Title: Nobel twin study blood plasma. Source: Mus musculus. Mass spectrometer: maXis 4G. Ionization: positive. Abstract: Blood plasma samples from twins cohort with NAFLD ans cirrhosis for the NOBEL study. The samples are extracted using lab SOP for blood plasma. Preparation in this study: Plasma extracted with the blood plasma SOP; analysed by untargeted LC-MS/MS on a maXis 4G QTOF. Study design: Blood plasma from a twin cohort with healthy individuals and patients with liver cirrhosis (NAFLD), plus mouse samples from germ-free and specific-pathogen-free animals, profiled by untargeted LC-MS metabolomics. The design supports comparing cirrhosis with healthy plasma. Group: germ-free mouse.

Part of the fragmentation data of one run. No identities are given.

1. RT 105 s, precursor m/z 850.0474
strong (>30%): 808.0002
medium (5-30%): 164.9611 225.9319 227.9198 248.9199 299.9250 301.9693 319.9435 431.2105 675.9759 808.9992 850.0509
weak (<5%): 175.0214 297.9344

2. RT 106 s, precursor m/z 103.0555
strong (>30%): 103.0552
medium (5-30%): 84.0780 85.0349 95.0456

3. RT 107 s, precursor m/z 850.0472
strong (>30%): 808.0034 809.0043
medium (5-30%): 153.0417 228.9126 245.9371 246.9201 248.9132 299.9199 319.9415 431.9383 449.9520 503.9377 807.9382 850.0399

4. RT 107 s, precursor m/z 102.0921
strong (>30%): 102.0919
medium (5-30%): 77.0434 85.0699

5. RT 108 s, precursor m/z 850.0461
strong (>30%): 807.9979
medium (5-30%): 175.9910 227.9297 248.9119 675.9898 809.0077
weak (<5%): 175.1204 245.9348 371.9302 444.9831 563.9352 564.9645 693.9851 789.8577

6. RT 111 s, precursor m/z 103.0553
strong (>30%): 103.0553
medium (5-30%): 95.0510
weak (<5%): 77.0402 85.0670

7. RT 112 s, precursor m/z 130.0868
strong (>30%): 84.0832 130.0892
medium (5-30%): 89.0303 103.0542 104.0565 111.0460

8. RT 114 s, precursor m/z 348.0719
strong (>30%): 120.0811 136.0616 166.0856
medium (5-30%): 104.0522 123.0801 132.9593 137.0508 167.0851 172.9171 183.0633 187.0122 188.0716 346.2016 348.0712

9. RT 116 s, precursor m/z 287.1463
strong (>30%): 111.0442 128.0714 130.0867 184.1116 227.1131 228.1159 270.1260 271.1213
medium (5-30%): 112.1214 147.1164 231.0872 253.1003 264.0066 269.2367

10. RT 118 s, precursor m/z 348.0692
strong (>30%): 120.0800 136.0624 166.0856 250.0946
medium (5-30%): 144.1357 147.9438 176.9877 196.9810 214.8832 251.0450 281.0013 307.0809 316.3844 348.0708

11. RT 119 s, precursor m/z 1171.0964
strong (>30%): 136.0624 250.0946
medium (5-30%): 251.0950
weak (<5%): 137.0564 232.0794 252.0973

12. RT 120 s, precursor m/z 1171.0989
strong (>30%): 136.0619 250.0940
medium (5-30%): 251.0971
weak (<5%): 252.0974

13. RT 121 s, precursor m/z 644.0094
strong (>30%): 644.0102
medium (5-30%): 139.0848 188.0717 294.8371 297.0332 310.1516 349.2320 441.9964 543.1289 562.9703 639.4825
weak (<5%): 357.9601 610.2583

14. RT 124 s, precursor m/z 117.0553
strong (>30%): 75.0257 99.0452 117.0577
medium (5-30%): 88.9323 98.9408

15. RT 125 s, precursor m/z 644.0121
strong (>30%): 644.0084
medium (5-30%): 121.0841 188.0694 228.9011 264.8784 265.0107 302.0994 339.0748 394.1123 403.0090 443.1904 446.7339 477.0794 622.8417

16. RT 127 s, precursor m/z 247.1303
strong (>30%): 136.0625
medium (5-30%): 86.0981 88.0415 130.0542 133.1053 168.9605 201.1266
weak (<5%): 111.0428 118.0877 133.0631 150.0817 202.1350 204.9821 232.0776

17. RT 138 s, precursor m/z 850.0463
strong (>30%): 808.0035
medium (5-30%): 175.1220 245.9415 370.9798 808.9978 850.0453
weak (<5%): 164.9201 185.9500 227.9284 231.0889 451.9037 652.1346 675.9731 808.8439

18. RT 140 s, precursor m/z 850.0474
strong (>30%): 808.0015 809.0014
medium (5-30%): 104.1111 123.9958 134.9913 175.1203 234.9657 245.9331 247.9323 359.9425 480.0074 675.9786 809.0788 850.0524

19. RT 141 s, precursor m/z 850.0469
strong (>30%): 808.0029
medium (5-30%): 175.1211 543.9589 809.0079
weak (<5%): 167.9396 202.9834 229.9249 246.9198 247.9117 317.9394 319.9312 631.0439 675.9697 722.1768

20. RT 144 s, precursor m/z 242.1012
strong (>30%): 242.1046
medium (5-30%): 87.0457 95.0877 112.0401 120.0827 125.1395 127.0388 164.1141 170.0555 177.9854 181.0826 197.1049 220.9408 232.9530

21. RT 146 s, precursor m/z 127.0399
strong (>30%): 127.0414
medium (5-30%): 85.0301 97.0295 99.0464 109.0285 110.0144 110.0318 111.0469

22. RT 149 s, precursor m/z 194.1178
strong (>30%): 194.1204
medium (5-30%): 98.9810 113.0251 114.0737 129.0208 135.0448 136.9418 146.9971 147.0277 148.9928 157.0112 164.9539 171.0146 171.9570

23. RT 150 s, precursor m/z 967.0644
strong (>30%): 175.1185 922.0145
medium (5-30%): 149.9996 176.1237 271.9330 317.0533 320.9458 341.9453 482.7761 563.9523 592.9440 600.0917 671.9462 923.0230

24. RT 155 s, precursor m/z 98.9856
strong (>30%): 98.9854
medium (5-30%): 80.9806

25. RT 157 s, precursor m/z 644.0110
strong (>30%): 644.0103
medium (5-30%): 167.0707 175.1050 316.8244 322.8570 371.2287 428.1330 445.9922 469.8820 545.0156 638.9345
weak (<5%): 633.8708

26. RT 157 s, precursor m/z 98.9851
strong (>30%): 98.9849
medium (5-30%): 99.0449
weak (<5%): 98.0331

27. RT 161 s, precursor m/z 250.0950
strong (>30%): 136.0618 250.0949
medium (5-30%): 132.0457 146.9435 161.0160 166.9763 177.0096 181.9105 191.0715 197.9800 205.0878 207.9685 233.1103 248.1334

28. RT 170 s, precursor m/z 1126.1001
strong (>30%): 188.0713 205.0989 922.0028
medium (5-30%): 146.0595 159.0918 170.0625 189.0734 206.1020 923.0132
weak (<5%): 115.0539 132.0779 144.0811 175.1192 190.0739

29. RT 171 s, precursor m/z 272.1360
strong (>30%): 212.1043 229.1299 272.1342
medium (5-30%): 97.0639 123.0914 130.0856 145.9630 159.0547 166.0977 179.0692 186.1229 213.0927 232.9262 254.1117

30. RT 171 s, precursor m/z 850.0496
strong (>30%): 808.0046 808.9999
medium (5-30%): 175.1200 175.9895 212.9180 214.0201 227.9218 229.9155 319.9305 543.9564 563.9650 675.9799 809.9993 850.0412
